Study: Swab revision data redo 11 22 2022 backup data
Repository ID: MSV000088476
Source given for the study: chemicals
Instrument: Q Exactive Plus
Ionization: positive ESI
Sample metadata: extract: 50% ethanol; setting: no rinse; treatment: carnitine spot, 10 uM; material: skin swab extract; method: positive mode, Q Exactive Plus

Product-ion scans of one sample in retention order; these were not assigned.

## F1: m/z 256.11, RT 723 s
110.0714 100
214.1084 52
215.1046 51
173.0821 47
129.9876 43
80.9485 41
62.9824 24
149.0820 24
216.1111 24
240.8973 22
188.0918 21
145.1874 20
203.1448 19
95.0603 18
124.1350 18

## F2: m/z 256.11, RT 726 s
200.0787 100
129.9878 44
62.9335 34

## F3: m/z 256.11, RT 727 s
200.0787 100
139.9883 73
116.9718 57
138.0266 44
182.0682 41
110.0714 39
232.9464 33
110.9492 31
214.7495 30
88.0887 29

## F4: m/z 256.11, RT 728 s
139.9879 100
200.0782 93
116.9722 79
176.9333 76
138.0263 64
137.0230 49
70.0654 47
124.0866 41
114.9565 38
68.9434 36

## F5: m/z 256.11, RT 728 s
200.0792 100
139.9881 100
176.9324 90
116.9724 80
137.0231 56
256.1088 52
228.0742 40
190.8727 38
250.9332 38
210.0173 37
134.0488 32
160.0900 30

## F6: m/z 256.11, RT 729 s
84.9601 100
110.0715 70
200.0784 65
158.9275 60
232.9241 60
194.9445 52
176.9329 49
228.0735 48
139.9877 48
116.9723 40
138.0266 35
248.8773 34
173.0831 32
111.0794 29
117.9589 28

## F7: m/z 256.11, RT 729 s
84.9602 100
232.9259 92
176.9345 72
200.0789 72
116.9719 54
158.9272 52
250.9348 35
199.9517 34
139.9878 32
110.0722 31
182.0682 27
91.0546 26
228.0746 24
194.9444 24
113.9637 22
98.8793 21
72.9375 21
91.0476 20

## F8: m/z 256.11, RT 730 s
200.0788 100
84.9601 93
232.9265 80
158.9288 69
176.9355 59
139.9874 53
228.0739 38
250.9356 35
110.0713 32
154.0724 28
232.9003 27
138.0265 27
162.0422 25
160.9113 24

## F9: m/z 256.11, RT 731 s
232.9261 100
176.9340 82
84.9601 66
200.0782 54
158.9282 53
194.9432 45
137.0238 36
116.9724 35
113.9642 34
214.9176 31
72.9375 28
204.9314 28
110.0720 28
138.0264 27
228.0740 26
233.0105 26
214.9939 25
212.9561 24

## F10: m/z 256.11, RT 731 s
200.0795 100
176.9344 90
84.9602 83
232.9243 70
158.9278 63
141.9593 58
228.0734 50
138.0267 47
113.9641 46
72.9377 39
132.9692 33
199.9518 31
248.8082 30
81.0805 28
182.0684 28
140.9529 27
170.0062 26
68.0465 25

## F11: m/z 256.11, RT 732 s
200.0787 100
232.9250 68
84.9604 66
228.0742 49
141.9590 39
197.8922 37
57.0707 34
132.9695 34
137.0243 32
176.9335 31
158.9275 29
51.9407 27
136.8429 25
187.9977 25
79.9913 24
72.9376 23
93.9647 23

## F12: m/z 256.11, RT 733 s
176.9335 100
200.0785 83
232.9246 81
158.9276 67
51.9407 66
84.9604 56
113.9639 47
57.0707 43
137.0236 39

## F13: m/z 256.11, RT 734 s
200.0782 100
176.9341 77
84.9602 75
232.9236 54
228.0735 52
132.9698 46
72.9375 46
233.0105 38
214.9970 35
69.0708 35
194.9440 35
113.9638 35
137.0234 35
51.9407 34
64.9291 34
234.0048 32
187.0469 31

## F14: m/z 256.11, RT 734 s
84.9601 100
200.0790 91
137.0234 78
141.9588 76
197.8924 67
228.0755 66
232.9259 61
239.1493 60
133.0792 53

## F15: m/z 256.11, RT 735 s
200.0786 100
176.9336 82
197.8899 59
232.9233 57
72.9378 57
227.9699 53
137.0233 47
213.2049 47
183.0763 43
73.9227 40

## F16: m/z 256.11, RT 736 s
200.0785 100
228.0730 36
141.9600 34
158.9275 33
132.9699 30
232.9232 30
84.9602 30
113.9639 29
72.9374 28
70.0699 25

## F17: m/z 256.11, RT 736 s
200.0784 100
141.9583 62
232.9239 56
197.8904 51
239.1466 45
176.9331 44
113.9638 40
107.8560 39
184.9636 36
91.9005 33
59.9612 32

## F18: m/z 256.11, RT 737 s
200.0784 100
228.0726 87
227.9705 81
232.9241 80
155.9762 68
100.9510 60
72.9376 54
72.8956 47

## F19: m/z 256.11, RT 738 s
212.9577 100
200.0790 94
184.9653 83
176.9331 72
72.9377 65
193.1535 63
141.9594 62
84.0815 60
132.9686 59
113.9638 59
84.9603 51
227.9728 47
76.0847 47

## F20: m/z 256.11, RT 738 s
200.0790 100
119.0504 59
155.9749 55
232.9240 55
180.8880 50
132.9702 46
228.0726 45
137.0246 42
141.9585 37
235.9624 37
233.0108 36

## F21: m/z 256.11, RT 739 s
200.0785 100
197.8912 76
155.9748 73
176.9329 63
184.9654 62
180.2256 57
239.1485 56
124.9338 55
114.0662 52
110.0718 48
138.0274 47
75.9547 46
72.9376 46
214.9943 45
50.0809 41

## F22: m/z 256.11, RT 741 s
141.9592 100
184.9656 68
197.8904 62
200.0787 52
243.8486 40
240.0733 40
124.9324 40
239.1480 36
230.1449 33
242.8869 30

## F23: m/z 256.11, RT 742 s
184.9650 100
200.0789 76
110.0713 64
141.9586 42
197.8913 40
232.9240 37
209.1986 37
176.9325 36
230.9363 36
72.9377 35
198.2245 32
69.1034 32
119.1005 31

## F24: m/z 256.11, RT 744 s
184.9646 100
110.0712 98
141.9594 71
227.9703 67
214.1077 61
200.0798 59
124.9321 55
197.8916 53
175.0107 38

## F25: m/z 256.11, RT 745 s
141.9591 100
227.9698 69
184.9644 53
200.0780 48
166.9539 39
197.8929 38
232.9252 35
142.9438 33
112.0757 30
97.1011 30
133.8948 30
54.9626 28
